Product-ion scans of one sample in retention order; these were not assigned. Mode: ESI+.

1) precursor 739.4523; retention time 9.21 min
**++++ 50-100%** 198.9553 739.4506
**++ 5-20%** 216.9677 287.1834 475.2386 497.2202
**+ 0-5%** 176.9718 194.9851 199.9604 200.9323 226.9345 423.1791 424.1874 476.2422 498.2234 665.4131

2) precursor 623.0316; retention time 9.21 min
**++++ 50-100%** 540.0040 623.0303
**+++ 20-50%** 393.9655 475.9889 477.9845 558.0152
**++ 5-20%** 269.9234 287.9341 289.9307 331.9443 351.9543 413.9707 415.9668 455.9823 541.0067
**+ 0-5%** 125.9645 352.9367 373.9541 457.9766

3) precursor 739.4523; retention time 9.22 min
**++++ 50-100%** 198.9556 739.4523
**++ 5-20%** 216.9675 287.1826 423.1828 475.2399 497.2214
**+ 0-5%** 176.9700 194.9824 199.9589 200.9341 226.9340 476.2431 498.2269

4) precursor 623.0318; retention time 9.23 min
**++++ 50-100%** 540.0043 623.0320
**+++ 20-50%** 393.9637 455.9854 475.9888 477.9851 558.0159
**++ 5-20%** 226.9343 331.9456 351.9526 395.9612 413.9707 415.9659 457.9796 541.0042
**+ 0-5%** 200.9316 287.9327 290.9153 329.9488 411.9740 494.0015

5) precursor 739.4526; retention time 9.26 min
**++++ 50-100%** 198.9552 739.4526
**++ 5-20%** 216.9667 226.9360 287.1842 475.2392 497.2221
**+ 0-5%** 158.9418 176.9715 194.9840 199.9583 200.9336 423.1855 476.2442 498.2169

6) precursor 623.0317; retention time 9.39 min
**++++ 50-100%** 540.0040 623.0321
**+++ 20-50%** 393.9636 455.9831 475.9903 477.9857 558.0150
**++ 5-20%** 289.9304 331.9438 351.9512 353.9461 395.9599 413.9708 415.9658 457.9775 541.0063
**+ 0-5%** 287.9360 329.9474 373.9565

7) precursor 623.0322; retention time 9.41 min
**++++ 50-100%** 540.0036 623.0312
**+++ 20-50%** 393.9644 475.9895 477.9858 558.0144
**++ 5-20%** 289.9314 331.9430 351.9510 395.9609 413.9715 415.9655 455.9827 457.9782 541.0053
**+ 0-5%** 274.9188 287.9376 311.9367 329.9483 353.9457 373.9567 559.0195

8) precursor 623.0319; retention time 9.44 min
**++++ 50-100%** 540.0029 623.0314
**+++ 20-50%** 393.9634 475.9892 477.9855 558.0146
**++ 5-20%** 289.9308 331.9433 351.9507 373.9576 395.9588 413.9711 415.9660 455.9827 457.9802 541.0065
**+ 0-5%** 125.9648 269.9232 290.9155 291.9276 333.9402 349.9535 353.9464

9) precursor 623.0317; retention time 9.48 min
**++++ 50-100%** 540.0038 623.0312
**+++ 20-50%** 393.9635 455.9829 475.9893 477.9856 558.0156
**++ 5-20%** 289.9307 290.9144 331.9446 351.9507 353.9477 413.9706 415.9655 457.9785 541.0062
**+ 0-5%** 269.9230 291.9258 329.9480 395.9588

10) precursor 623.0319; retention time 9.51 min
**++++ 50-100%** 540.0034 623.0328
**+++ 20-50%** 393.9638 475.9906 477.9863 558.0148
**++ 5-20%** 289.9308 331.9430 351.9502 373.9576 413.9707 415.9668 455.9824 457.9797 541.0067
**+ 0-5%** 125.9650 269.9228 287.9342 333.9404 353.9460 395.9590

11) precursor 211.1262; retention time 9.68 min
**++++ 50-100%** 70.0303 98.0302 138.1035 154.0511 183.1298 211.1259
**+++ 20-50%** 114.0623 155.1321 164.9631
**++ 5-20%** 69.0365 72.0106 72.0481 86.0636 92.9891 112.0000 116.9846 121.0079 122.9971 125.0455 127.0612 130.9773 134.9983 146.9496 150.0420 153.0421 194.0969 197.1121 209.1111

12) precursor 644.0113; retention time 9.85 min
**++++ 50-100%** 644.0093
**++ 5-20%** 70.0304 86.0273 622.0380
**+ 0-5%** 84.0483 197.9783 211.1285 623.0341

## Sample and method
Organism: Staphylococcus sp.
Mass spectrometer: impact HD
Preparation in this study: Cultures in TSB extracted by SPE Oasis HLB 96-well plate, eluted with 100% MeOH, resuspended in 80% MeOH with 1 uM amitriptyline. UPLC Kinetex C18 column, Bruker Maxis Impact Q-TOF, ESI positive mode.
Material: culture extract of skin isolate
Setting: human skin isolate
Medium: TSB
Extract: SPE HLB, 100% MeOH elution
Data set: Human Skin Microbiome Isolates
